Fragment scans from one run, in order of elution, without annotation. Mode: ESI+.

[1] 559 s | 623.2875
Ion m/z | Abundance
----- | -----
297.3125 | 82
311.2589 | 259
311.3014 | 80
335.2234 | 118
336.2122 | 88
371.2435 | 80
476.2242 | 122
477.2223 | 123
503.2376 | 169
521.2554 | 103
522.2640 | 86
531.2417 | 233
532.2419 | 97
547.2372 | 84
549.2339 | 102
550.2460 | 96
551.2651 | 237
552.2686 | 125
559.2338 | 133
560.2310 | 100
581.3170 | 89
594.2944 | 118
604.4485 | 112
605.2756 | 95
606.2905 | 108
606.4611 | 306
621.3606 | 135
623.2830 | 999

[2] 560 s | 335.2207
Ion m/z | Abundance
----- | -----
109.1174 | 32
135.0779 | 32
137.0899 | 28
149.0207 | 23
151.1120 | 48
164.1143 | 33
165.0711 | 33
182.1944 | 32
221.0936 | 33
223.0877 | 42
265.7858 | 36
275.2795 | 21
289.2465 | 21
293.1746 | 21
297.2171 | 37
315.2235 | 43
317.2849 | 34
333.1692 | 169
333.2451 | 53
333.2744 | 94
335.2198 | 999

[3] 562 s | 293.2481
Ion m/z | Abundance
----- | -----
123.1172 | 45
137.0563 | 49
137.1010 | 59
169.1279 | 62
179.1081 | 50
195.1443 | 41
221.1489 | 57
233.2020 | 47
237.2246 | 84
251.2391 | 57
275.2034 | 55
275.2375 | 120
275.2814 | 45
276.2448 | 41
277.1802 | 43
277.2848 | 44
291.2272 | 156
293.2477 | 999

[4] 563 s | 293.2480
Ion m/z | Abundance
----- | -----
97.0644 | 36
107.0847 | 35
109.0717 | 49
109.1000 | 72
111.0819 | 38
126.0898 | 59
137.0603 | 66
147.1154 | 44
151.0746 | 74
152.0770 | 41
179.1065 | 39
181.1812 | 49
183.1676 | 57
184.9862 | 47
185.1512 | 51
221.1244 | 39
221.1497 | 46
237.1826 | 36
237.2195 | 54
249.2200 | 39
251.2369 | 72
252.2344 | 52
273.2200 | 49
277.1683 | 39
277.2571 | 36
291.2310 | 66
291.2654 | 58
293.2480 | 999

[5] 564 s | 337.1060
Ion m/z | Abundance
----- | -----
95.0856 | 69
109.0987 | 76
127.1158 | 81
149.0233 | 59
161.0930 | 68
168.1347 | 53
210.1850 | 69
277.2237 | 62
278.2418 | 60
281.2413 | 59
293.1628 | 68
294.1829 | 81
319.2910 | 56
322.1869 | 89
335.1142 | 70
335.1827 | 126
335.2188 | 543
335.2950 | 121
337.1052 | 999

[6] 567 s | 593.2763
Ion m/z | Abundance
----- | -----
104.1047 | 107
125.0038 | 124
247.1664 | 70
305.2383 | 67
307.2671 | 84
315.2248 | 85
333.1650 | 65
339.2533 | 113
341.2233 | 65
431.1852 | 71
447.2106 | 80
460.2279 | 75
464.3207 | 67
492.2515 | 79
493.2491 | 65
505.2186 | 152
525.3161 | 69
532.2360 | 70
533.2513 | 374
534.2634 | 115
535.2569 | 72
561.4770 | 68
575.2690 | 92
576.4865 | 65
590.3640 | 122
591.2561 | 99
591.3593 | 193
593.2738 | 999

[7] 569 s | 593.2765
Ion m/z | Abundance
----- | -----
184.0753 | 30
251.2401 | 43
336.1393 | 30
339.1543 | 25
361.2136 | 25
423.4157 | 25
447.2265 | 51
461.2301 | 43
474.2439 | 30
476.2628 | 29
492.2494 | 65
493.2585 | 37
505.2225 | 118
505.2808 | 34
506.2259 | 38
519.2372 | 33
533.2540 | 249
534.2522 | 77
535.2596 | 36
564.2366 | 34
565.2807 | 50
566.2858 | 31
578.2687 | 27
590.3713 | 38
590.4254 | 31
591.3604 | 24
591.4200 | 32
593.2759 | 999

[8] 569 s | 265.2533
Ion m/z | Abundance
----- | -----
93.0690 | 53
97.0673 | 43
99.0445 | 83
105.0681 | 77
109.1038 | 47
123.0836 | 53
125.1004 | 45
127.0759 | 53
127.1105 | 82
135.0781 | 93
135.1175 | 44
137.0989 | 75
137.1272 | 80
139.1463 | 52
148.0805 | 59
167.1435 | 46
179.1458 | 81
181.1571 | 62
191.1870 | 48
209.1890 | 107
210.1971 | 57
247.1662 | 52
247.2329 | 60
248.2288 | 51
263.1595 | 102
263.2005 | 118
263.2360 | 475
265.2525 | 999

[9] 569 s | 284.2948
Ion m/z | Abundance
----- | -----
59.0189 | 91
105.0698 | 86
111.1157 | 58
125.0991 | 79
133.1014 | 78
134.0998 | 102
134.1182 | 94
138.1090 | 78
152.1129 | 86
161.0976 | 87
191.1406 | 58
223.2080 | 158
224.1829 | 93
224.2216 | 77
225.2211 | 70
228.2309 | 58
245.1830 | 102
282.2305 | 93
282.2518 | 219
282.2766 | 67
284.2953 | 999

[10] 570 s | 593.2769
Ion m/z | Abundance
----- | -----
125.0005 | 26
184.0770 | 42
275.1236 | 27
289.2172 | 26
333.1671 | 64
371.2576 | 37
392.7234 | 28
393.2321 | 28
433.7458 | 29
434.7239 | 34
447.2235 | 43
459.2145 | 27
460.2256 | 59
461.2298 | 155
462.2117 | 34
462.2436 | 37
476.2578 | 41
492.2503 | 35
503.2559 | 26
505.2215 | 39
510.3769 | 27
533.2524 | 269
533.5037 | 32
534.2629 | 169
535.2646 | 34
565.2515 | 46
591.4827 | 35
593.2748 | 999

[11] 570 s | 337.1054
Ion m/z | Abundance
----- | -----
109.1072 | 48
123.1052 | 68
165.1301 | 73
181.1198 | 74
184.0678 | 68
264.2386 | 74
265.2563 | 57
286.0466 | 73
293.1689 | 98
308.3106 | 68
319.2651 | 61
334.3199 | 57
335.1756 | 246
335.2361 | 57
335.2896 | 72
337.1029 | 999

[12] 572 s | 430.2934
Ion m/z | Abundance
----- | -----
123.1142 | 52
125.0213 | 61
135.1235 | 62
151.0787 | 51
165.0891 | 44
201.1600 | 59
218.1083 | 60
318.2867 | 52
337.2963 | 81
394.2422 | 58
411.3197 | 56
427.3028 | 84
428.2359 | 42
428.3106 | 44
428.4506 | 125
430.2910 | 999

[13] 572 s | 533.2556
Ion m/z | Abundance
----- | -----
119.0828 | 84
133.0631 | 73
164.0839 | 102
195.1356 | 83
232.1314 | 66
238.1759 | 65
273.2169 | 99
284.2966 | 104
307.0907 | 58
311.2597 | 81
323.2534 | 57
334.1551 | 88
407.1644 | 72
444.2254 | 91
471.1826 | 59
472.2393 | 107
474.2425 | 78
476.2215 | 76
487.2363 | 62
500.2260 | 83
501.2267 | 128
505.2625 | 103
515.2411 | 573
515.3311 | 81
516.2429 | 150
518.2336 | 83
531.5038 | 79
533.2534 | 999

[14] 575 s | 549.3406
Ion m/z | Abundance
----- | -----
122.0372 | 58
157.1129 | 53
170.1096 | 54
184.0764 | 51
189.0741 | 49
190.1174 | 68
206.1321 | 52
207.0712 | 90
225.0845 | 75
265.0619 | 77
265.2524 | 61
266.2382 | 61
281.2132 | 51
287.2352 | 71
299.1808 | 49
322.2034 | 63
367.1988 | 53
377.1886 | 90
404.3558 | 57
437.2107 | 68
438.2123 | 57
476.2336 | 85
489.3038 | 83
503.2442 | 52
533.3044 | 71
547.3733 | 60
547.4698 | 73
549.3373 | 999

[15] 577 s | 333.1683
Ion m/z | Abundance
----- | -----
107.0859 | 36
135.0757 | 42
239.2327 | 49
240.2625 | 28
275.2388 | 51
277.1104 | 32
291.2377 | 29
331.1516 | 36
331.2580 | 55
331.3181 | 33
333.1660 | 999

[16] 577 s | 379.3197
Ion m/z | Abundance
----- | -----
104.1072 | 62
136.9823 | 56
161.1328 | 48
175.1527 | 70
241.2209 | 55
245.2314 | 59
313.2077 | 41
341.2418 | 41
361.3086 | 38
377.1570 | 45
377.2349 | 48
377.2713 | 53
377.3013 | 110
379.3199 | 999

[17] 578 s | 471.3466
Ion m/z | Abundance
----- | -----
116.0573 | 59
124.0757 | 59
133.0839 | 56
158.1066 | 60
184.0707 | 68
196.0923 | 91
223.2011 | 42
227.2460 | 43
237.1792 | 57
237.2210 | 43
251.2394 | 72
257.2502 | 117
263.1403 | 61
265.2502 | 45
275.2502 | 45
277.2491 | 41
291.2566 | 58
293.1412 | 49
298.2733 | 57
431.3174 | 39
445.2994 | 39
455.3410 | 53
467.0025 | 60
469.2530 | 58
469.2955 | 70
469.3487 | 89
471.3450 | 999

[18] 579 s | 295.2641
Ion m/z | Abundance
----- | -----
95.0846 | 31
97.0672 | 24
103.0746 | 24
109.1019 | 48
117.0954 | 24
123.0823 | 26
123.1169 | 39
137.1310 | 35
143.1059 | 34
153.1240 | 31
153.1718 | 28
155.1062 | 272
156.1156 | 30
187.1690 | 35
212.1285 | 26
219.2103 | 37
221.1257 | 28
221.2278 | 51
223.2084 | 30
235.2059 | 34
239.2357 | 305
257.2476 | 999
258.2478 | 27
275.2558 | 228
277.2465 | 28
293.1760 | 30
293.2465 | 117
295.2631 | 533

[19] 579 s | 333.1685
Ion m/z | Abundance
----- | -----
149.0607 | 90
240.2724 | 52
251.2096 | 43
266.9836 | 36
273.2297 | 41
275.2299 | 32
277.2532 | 28
313.2854 | 37
314.2770 | 53
317.1769 | 32
317.2856 | 40
331.1496 | 74
331.2208 | 50
331.2599 | 107
331.2984 | 27
333.1667 | 999

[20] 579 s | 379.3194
Ion m/z | Abundance
----- | -----
123.1029 | 62
130.0633 | 74
151.0965 | 74
159.1134 | 43
225.1337 | 58
265.2609 | 114
319.3031 | 50
359.3269 | 53
361.3190 | 38
377.2192 | 74
377.2988 | 111
379.3188 | 999

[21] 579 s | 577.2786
Ion m/z | Abundance
----- | -----
104.1086 | 236
125.0000 | 78
182.1891 | 71
184.0744 | 272
185.0727 | 52
189.1620 | 49
223.2027 | 41
275.2372 | 41
297.2356 | 67
301.1136 | 62
325.0848 | 67
355.1796 | 43
373.1974 | 57
403.6562 | 62
435.3810 | 42
447.1493 | 82
451.2865 | 80
460.2920 | 63
469.3401 | 56
483.3953 | 42
521.3947 | 108
545.3190 | 50
549.2541 | 80
574.3760 | 44
575.3590 | 75
575.4008 | 166
575.5020 | 72
577.2760 | 999

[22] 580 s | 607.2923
Ion m/z | Abundance
----- | -----
159.1210 | 32
185.1241 | 33
199.1356 | 37
259.2127 | 32
285.1825 | 34
333.1606 | 35
387.2834 | 36
432.1798 | 30
433.2485 | 34
445.1956 | 43
447.2195 | 90
448.2098 | 48
460.2185 | 35
461.2433 | 61
464.2602 | 32
465.3321 | 36
479.2314 | 38
487.2513 | 41
517.2618 | 33
519.2269 | 38
533.2538 | 324
534.2551 | 79
535.2681 | 235
536.2751 | 114
537.2770 | 39
604.4114 | 56
605.4277 | 52
607.2914 | 999

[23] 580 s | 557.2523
Ion m/z | Abundance
----- | -----
149.0238 | 59
159.0784 | 66
184.0769 | 71
199.1677 | 69
203.0677 | 104
205.0752 | 54
285.1321 | 61
300.2067 | 66
301.2098 | 57
325.2697 | 86
351.0972 | 92
372.7186 | 60
430.3162 | 54
464.3253 | 40
485.2165 | 52
513.2637 | 68
539.2468 | 63
542.4338 | 61
554.2918 | 41
555.2444 | 43
555.3268 | 70
555.3979 | 49
557.2531 | 999

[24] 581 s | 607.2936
Ion m/z | Abundance
----- | -----
317.1873 | 12
379.3249 | 18
432.1915 | 12
434.2441 | 17
446.2074 | 13
447.2191 | 31
460.2281 | 31
461.2308 | 39
462.2325 | 30
473.2259 | 21
487.2486 | 18
489.2570 | 42
490.2650 | 12
506.2232 | 29
506.2561 | 18
507.2530 | 15
515.2436 | 21
517.2496 | 17
533.2551 | 216
534.2545 | 95
535.2682 | 170
536.2701 | 76
537.2697 | 21
561.2519 | 21
579.3010 | 18
589.2861 | 12
605.4218 | 22
607.2903 | 999

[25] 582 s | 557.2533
Ion m/z | Abundance
----- | -----
128.1030 | 47
184.0704 | 78
220.0905 | 58
270.2400 | 70
293.2081 | 59
329.2527 | 45
514.2638 | 44
539.2271 | 49
555.4313 | 81
555.5561 | 69
557.2526 | 999

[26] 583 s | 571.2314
Ion m/z | Abundance
----- | -----
108.0903 | 69
115.0759 | 80
149.0161 | 99
159.1217 | 157
166.1564 | 97
172.1546 | 105
174.1354 | 69
175.1506 | 62
196.1230 | 92
197.1294 | 80
240.2756 | 87
242.0155 | 86
255.2063 | 69
262.1187 | 79
311.2598 | 71
328.9007 | 79
338.2062 | 80
388.2626 | 90
484.1932 | 69
498.1997 | 133
499.1960 | 126
512.2319 | 67
531.2903 | 83
556.2356 | 67
568.4143 | 62
569.4130 | 135
569.5469 | 78
571.2321 | 999

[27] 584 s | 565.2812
Ion m/z | Abundance
----- | -----
105.0686 | 75
133.0996 | 62
145.1014 | 170
147.1171 | 62
169.0956 | 60
171.1155 | 63
173.1320 | 59
175.1504 | 77
185.1312 | 60
219.1701 | 67
243.2049 | 60
265.2517 | 140
284.2670 | 59
447.2179 | 205
449.2341 | 64
460.2235 | 70
461.2350 | 83
462.2321 | 120
473.2386 | 70
476.3508 | 84
477.2582 | 100
478.2256 | 61
487.2533 | 88
533.2559 | 328
534.2591 | 143
537.2761 | 122
563.2626 | 358
565.2808 | 999

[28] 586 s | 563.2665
Ion m/z | Abundance
----- | -----
109.1008 | 95
119.0822 | 176
145.1026 | 176
157.1002 | 195
171.1188 | 95
173.1360 | 97
175.1513 | 96
195.1152 | 87
209.1329 | 171
219.1727 | 90
265.2496 | 151
266.2533 | 138
283.2647 | 170
447.2193 | 116
449.2343 | 151
460.2251 | 88
461.2308 | 129
487.2505 | 265
503.2428 | 89
522.2574 | 100
531.2344 | 95
532.2501 | 313
533.2527 | 444
534.2498 | 147
537.2866 | 139
549.4156 | 146
561.3898 | 151
563.2626 | 999

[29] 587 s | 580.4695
Ion m/z | Abundance
----- | -----
104.1073 | 111
105.0699 | 63
138.0598 | 73
184.0740 | 310
189.1260 | 75
221.1794 | 77
253.1044 | 58
255.1796 | 63
283.2848 | 133
297.1345 | 53
309.0965 | 75
313.2740 | 66
333.1631 | 104
357.2873 | 65
375.2802 | 114
433.6833 | 72
548.2441 | 58
551.2946 | 53
577.2803 | 48
578.2084 | 61
578.4579 | 52
580.4664 | 999

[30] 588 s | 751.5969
Ion m/z | Abundance
----- | -----
121.0987 | 35
125.0018 | 33
184.0728 | 999
185.0760 | 116
185.9152 | 22
186.0747 | 49
187.0565 | 28
196.0714 | 37
291.1853 | 24
299.2702 | 23
361.2852 | 26
381.1825 | 23
581.4963 | 25
610.4946 | 23
736.5586 | 21
749.5392 | 46
751.5928 | 348

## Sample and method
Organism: Cyanobacteria
MS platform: maXis
Preparation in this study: Crude extracts of field-collected cyanobacteria analysed by LC-MS/MS on a Bruker maXis instrument.
This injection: material: field-collected marine cyanobacteria crude extract; method: maXis LC-MS/MS
Data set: Marine Cyanobacteria of Panamanian and Red Sea Origin
